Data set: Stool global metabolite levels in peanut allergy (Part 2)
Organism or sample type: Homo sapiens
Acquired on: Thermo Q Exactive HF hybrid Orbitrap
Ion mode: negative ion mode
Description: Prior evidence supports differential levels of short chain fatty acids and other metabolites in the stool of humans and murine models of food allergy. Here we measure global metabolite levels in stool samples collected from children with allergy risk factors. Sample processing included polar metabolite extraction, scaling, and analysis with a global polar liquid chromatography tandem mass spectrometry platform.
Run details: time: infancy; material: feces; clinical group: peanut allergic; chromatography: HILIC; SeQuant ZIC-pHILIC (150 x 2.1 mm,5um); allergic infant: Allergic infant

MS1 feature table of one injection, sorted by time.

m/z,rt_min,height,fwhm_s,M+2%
105.9349,26.49,5.4e4,18,-
101.0032,26.53,9.1e4,28,-
100.9659,26.55,7.7e4,15,-
89.0387,26.57,7.8e4,10,-
117.0185,26.57,5.8e4,42,-
101.0597,26.59,6.6e4,26,-
128.0345,26.61,4.4e4,28,-
89.0079,26.66,6.4e4,4,-
89.0382,26.68,6.2e4,7,-
93.0178,26.70,4.4e4,47,-
101.0234,26.75,5.1e4,16,-
89.0387,26.77,7.5e4,8,-
129.0549,26.77,5.2e4,18,-
129.0549,26.90,5.6e4,22,-
101.0234,26.90,5.0e4,12,-
93.0002,27.00,8.0e4,65,-
93.0178,27.03,4.4e4,23,-
74.9927,27.07,2.3e5,70,-
172.9573,27.12,5.0e4,61,-
117.0184,27.14,5.3e4,21,-
101.0598,27.18,6.1e4,29,-
89.0079,27.25,6.7e4,14,-
92.0205,27.31,7.5e4,73,-
244.9054,27.31,5.9e4,15,-
101.0234,27.31,5.5e4,36,-
91.0388,27.33,8.6e4,74,-
134.9604,27.33,8.0e4,42,-
88.0393,27.33,7.8e4,42,-
118.9565,27.33,4.9e4,8,-
204.9127,27.36,2.2e5,25,-
95.9791,27.40,7.6e4,42,-
117.0184,27.45,5.5e4,19,-
162.9392,27.45,4.5e4,18,-
116.9813,27.48,8.3e4,8,-
89.0385,27.48,8.1e4,18,-
160.9854,27.48,7.8e4,7,-
116.9350,27.48,4.9e4,9,-
161.9521,27.52,1.3e5,7,-
101.0597,27.55,7.4e4,32,-
129.0548,27.55,5.0e4,14,-
115.0391,27.55,4.7e4,11,-
140.9780,27.55,4.5e4,11,-
121.0286,27.62,1.7e5,99,-
160.9849,27.62,1.5e5,6,-
74.9666,27.62,6.6e4,11,-
117.9539,27.62,6.0e4,14,-
116.9353,27.64,1.8e5,14,-
160.9112,27.64,1.7e5,19,-
89.0079,27.64,8.4e4,22,-
101.0233,27.64,6.2e4,21,-
156.9514,27.64,5.0e4,10,-
91.0388,27.66,8.4e4,14,-
95.9791,27.66,5.0e4,11,-
159.9647,27.66,4.9e4,12,-
74.9666,27.68,8.1e4,5,-
400.8152,27.68,6.3e4,19,-
97.9827,27.71,1.1e5,28,-
89.0385,27.71,8.4e4,28,-
194.9487,27.71,5.0e4,33,-
140.9389,27.71,4.5e4,18,-
141.9729,27.75,2.5e5,27,-
276.8535,27.75,1.8e5,25,-
177.9309,27.75,1.8e5,23,-
282.8873,27.75,1.4e5,27,-
374.7731,27.75,1.3e5,17,-
159.0656,27.75,1.0e5,15,-
254.8626,27.75,9.5e4,32,-
129.0549,27.75,7.6e4,26,-
161.9440,27.75,7.0e4,21,-
244.9313,27.75,6.9e4,37,-
294.8255,27.75,5.9e4,15,-
322.8414,27.75,5.5e4,23,-
159.9647,27.75,5.4e4,11,-
117.9539,27.75,5.3e4,17,-
172.9164,27.77,3.1e5,39,-
398.8176,27.77,2.6e5,18,-
320.8432,27.77,2.4e5,28,-
200.9413,27.77,2.1e5,37,-
292.8275,27.77,2.1e5,19,-
436.7732,27.77,2.0e5,20,-
242.8947,27.77,1.8e5,22,-
156.9388,27.77,1.8e5,38,-
156.9129,27.77,1.8e5,22,-
119.0007,27.77,1.6e5,27,-
360.8616,27.77,1.5e5,22,-
254.8713,27.77,1.4e5,15,-
144.9537,27.77,1.2e5,22,-
358.7991,27.77,9.6e4,24,-
100.9636,27.77,8.5e4,25,-
382.8439,27.77,8.4e4,23,-
171.1384,27.77,7.2e4,223,-
183.9646,27.77,5.0e4,22,-
92.0333,27.77,4.7e4,42,-
172.9254,27.77,4.4e4,10,-
420.7995,27.79,8.8e4,28,-
438.7713,27.79,7.6e4,20,-
238.8848,27.79,6.3e4,31,-
536.7297,27.79,6.2e4,18,-
182.9097,27.79,5.8e4,20,-
498.7744,27.79,4.4e4,14,-
74.9667,27.81,9.1e4,15,-
199.9082,27.81,8.3e4,23,-
184.9288,27.81,6.9e4,36,-
95.9791,27.81,6.1e4,7,-
160.9123,27.83,1.5e5,24,-
134.9603,27.83,5.2e4,13,-
161.9567,27.83,4.7e4,21,-
116.9356,27.85,1.8e5,9,-
139.9450,27.85,6.3e4,17,-
95.9674,27.85,4.6e4,25,-
140.9782,27.87,1.1e5,22,-
116.0709,27.87,1.0e5,11,-
166.0535,27.87,7.9e4,26,-
161.9440,27.89,6.2e4,17,-
128.0344,27.89,4.6e4,25,-
161.9520,27.91,1.8e5,10,-
117.9621,27.91,6.5e4,11,-
140.0049,27.91,4.7e4,14,-
101.0598,27.93,7.7e4,16,-
88.0393,27.93,7.5e4,30,-
121.0286,27.97,1.6e5,104,-
117.9539,28.01,4.6e4,10,-
92.0206,28.03,5.5e4,9,-
89.0081,28.05,7.9e4,5,-
130.0866,28.08,8.7e4,13,-
101.0234,28.12,5.5e4,37,-
129.0550,28.12,4.8e4,16,-
166.0537,28.16,7.5e4,49,-
162.9392,28.16,6.3e4,46,-
91.0388,28.18,9.4e4,29,-
89.0077,28.18,6.0e4,5,-
260.8795,28.23,4.6e4,63,-
93.0178,28.25,4.4e4,21,-
129.0549,28.38,4.7e4,24,-
122.9667,28.43,1.1e5,15,-
89.0390,28.43,5.9e4,8,-
89.0086,28.43,5.6e4,7,-
117.0185,28.43,4.7e4,9,-
87.0077,28.47,6.2e4,113,-
115.0755,28.54,1.2e5,126,-
140.9648,28.56,6.2e4,23,-
89.0081,28.62,7.2e4,8,-
89.0389,28.69,6.4e4,17,-
101.0234,28.71,4.9e4,31,-
89.0384,28.87,7.4e4,13,-
93.0178,28.91,4.7e4,41,-
129.0550,28.94,4.7e4,24,-
88.0394,29.00,8.5e4,69,-
89.0387,29.02,7.1e4,13,-
89.0388,29.16,6.5e4,8,-
140.9649,29.22,9.5e4,60,-
89.0382,29.26,6.6e4,9,-
89.0083,29.31,7.3e4,32,-
89.0387,29.46,7.3e4,15,-
129.0551,29.46,5.0e4,26,-
91.0388,29.48,9.6e4,87,-
89.0382,29.55,6.5e4,5,-
89.0385,29.66,7.3e4,9,-
101.0234,29.73,4.7e4,14,-
89.0079,29.77,7.4e4,10,-
89.0387,29.82,7.1e4,5,-
93.0178,29.93,5.0e4,13,-
